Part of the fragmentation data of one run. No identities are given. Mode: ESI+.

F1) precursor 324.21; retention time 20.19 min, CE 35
212.21   2; 268.21   100

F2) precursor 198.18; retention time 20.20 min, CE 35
78.86   25; 82.95   67; 93.15   12; 95.12   12; 96.97   26; 100.08   18; 107.07   52; 109.03   14; 109.97   37; 113.99   11; 120.87   60; 128.21   17; 134.95   12; 138.00   36; 155.91   100; 156.93   34; 162.05   30; 179.85   15

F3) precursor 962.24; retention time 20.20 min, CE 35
922.58   100

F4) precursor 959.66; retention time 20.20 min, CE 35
702.81   100; 920.94   49

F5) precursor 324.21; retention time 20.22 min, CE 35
212.22   3; 268.14   100

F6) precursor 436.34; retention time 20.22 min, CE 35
391.12   100; 395.84   3

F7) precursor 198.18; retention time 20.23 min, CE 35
68.91   14; 71.22   11; 82.91   58; 85.02   12; 90.90   13; 93.02   47; 95.14   17; 97.03   81; 97.89   6; 100.10   6; 104.96   7; 106.97   17; 111.16   15; 114.07   61; 120.98   19; 124.02   12; 125.23   8; 127.99   34; 137.15   37; 140.21   10; 142.12   14; 153.87   20; 156.83   100; 179.91   53; 181.33   22; 197.97   12

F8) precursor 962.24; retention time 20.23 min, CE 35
859.91   38; 889.97   100

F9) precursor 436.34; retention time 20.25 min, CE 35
260.79   6; 391.06   100; 417.80   2

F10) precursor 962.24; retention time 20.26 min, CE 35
620.63   100

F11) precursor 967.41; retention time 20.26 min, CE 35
300.05   67; 653.31   100

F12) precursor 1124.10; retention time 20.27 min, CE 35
991.23   33; 1010.43   100

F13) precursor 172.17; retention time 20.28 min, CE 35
112.27   6; 124.09   4; 128.21   2; 130.89   100; 136.22   4; 149.32   4; 153.90   25; 155.10   3; 162.76   11

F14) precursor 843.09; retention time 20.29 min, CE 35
252.62   61; 630.48   100; 714.71   23; 796.85   45; 825.00   81

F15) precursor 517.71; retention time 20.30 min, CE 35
481.51   75; 502.72   100

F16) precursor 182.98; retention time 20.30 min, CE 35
141.81   100

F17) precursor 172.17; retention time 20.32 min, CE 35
97.18   2; 116.05   6; 126.14   2; 130.88   100; 136.13   3; 151.12   9; 154.24   3; 155.10   4

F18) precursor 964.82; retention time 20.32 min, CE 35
380.22   79; 903.45   100

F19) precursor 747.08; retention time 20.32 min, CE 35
347.55   100

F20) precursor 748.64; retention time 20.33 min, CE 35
444.09   66; 686.24   87; 700.98   85; 702.71   100

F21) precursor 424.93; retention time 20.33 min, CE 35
315.26   100; 323.12   26; 379.10   44; 407.44   19

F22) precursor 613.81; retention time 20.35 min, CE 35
407.06   64; 515.92   100; 569.42   63

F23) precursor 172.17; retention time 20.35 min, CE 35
111.73   13; 130.98   100; 153.69   14

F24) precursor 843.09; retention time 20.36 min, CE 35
807.06   100

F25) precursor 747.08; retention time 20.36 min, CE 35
711.76   100

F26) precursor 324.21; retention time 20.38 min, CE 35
268.17   26; 269.18   100

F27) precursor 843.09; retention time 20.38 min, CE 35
339.22   37; 763.17   56; 786.38   94; 825.13   100

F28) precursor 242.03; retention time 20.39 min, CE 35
149.24   4; 166.07   5; 183.19   10; 196.84   12; 200.99   100; 224.03   8; 242.11   14

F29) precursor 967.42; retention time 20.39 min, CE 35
722.54   43; 751.92   64; 895.39   53; 932.51   100

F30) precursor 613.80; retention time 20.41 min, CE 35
456.50   100; 506.87   77; 566.46   20

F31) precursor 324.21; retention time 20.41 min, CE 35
212.25   2; 268.11   17; 269.23   100

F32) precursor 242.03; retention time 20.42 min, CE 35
200.91   100; 224.31   17

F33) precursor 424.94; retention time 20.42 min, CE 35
407.15   47; 424.62   100

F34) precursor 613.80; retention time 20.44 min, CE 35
261.02   100; 396.89   99

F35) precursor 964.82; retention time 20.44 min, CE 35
791.55   22; 918.07   48; 958.00   100

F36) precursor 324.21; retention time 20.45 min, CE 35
185.07   2; 268.27   33; 269.31   100; 271.13   5; 309.48   6

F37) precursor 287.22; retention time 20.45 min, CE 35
90.65   6; 124.96   31; 156.03   6; 175.05   13; 187.72   43; 190.24   6; 198.88   7; 202.11   11; 222.93   17; 225.18   15; 241.13   11; 243.26   4; 245.06   36; 245.83   20; 246.68   6; 249.17   6; 264.04   12; 266.26   12; 269.13   100; 269.84   10

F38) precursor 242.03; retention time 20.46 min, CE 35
136.20   7; 200.76   100; 201.39   6; 206.11   6; 218.89   29; 224.20   8

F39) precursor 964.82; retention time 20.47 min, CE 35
751.41   12; 903.27   100

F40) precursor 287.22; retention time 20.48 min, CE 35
157.11   25; 159.26   18; 180.26   13; 198.78   36; 199.41   100; 212.35   15; 223.06   53; 225.09   64; 237.42   11; 245.85   50; 246.63   34; 248.79   19; 269.19   35

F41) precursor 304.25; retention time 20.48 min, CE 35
183.28   18; 210.27   15; 251.20   12; 258.08   12; 259.65   8; 262.82   54; 281.93   26; 282.66   30; 285.64   11; 286.80   100

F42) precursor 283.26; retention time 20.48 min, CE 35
95.26   3; 109.12   5; 133.15   11; 134.95   11; 149.43   12; 150.89   9; 157.15   14; 171.00   9; 176.93   25; 182.64   6; 185.14   3; 195.16   9; 219.38   5; 222.64   5; 238.83   4; 240.87   4; 241.88   29; 247.14   30; 265.25   100; 267.72   3

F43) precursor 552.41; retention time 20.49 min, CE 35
312.99   100; 322.26   76

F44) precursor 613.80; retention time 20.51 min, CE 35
397.25   19; 411.20   44; 473.59   33; 605.21   100

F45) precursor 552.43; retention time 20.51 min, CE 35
495.31   25; 505.71   100

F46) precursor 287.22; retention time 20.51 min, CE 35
163.11   100; 229.27   16; 246.14   58; 269.13   74; 271.79   19

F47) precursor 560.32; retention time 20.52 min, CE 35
470.95   40; 542.90   100

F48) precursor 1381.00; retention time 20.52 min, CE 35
574.87   100; 1267.94   24

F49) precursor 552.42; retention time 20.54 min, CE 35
311.28   22; 411.98   40; 507.64   18; 526.42   17; 535.73   100; 552.73   80

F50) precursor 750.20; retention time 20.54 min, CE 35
568.52   100; 621.66   93

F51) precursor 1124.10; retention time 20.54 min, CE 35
880.49   27; 993.47   100

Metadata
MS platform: LTQ-FT (Thermo Fisher Scientific)
This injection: blank injection
Data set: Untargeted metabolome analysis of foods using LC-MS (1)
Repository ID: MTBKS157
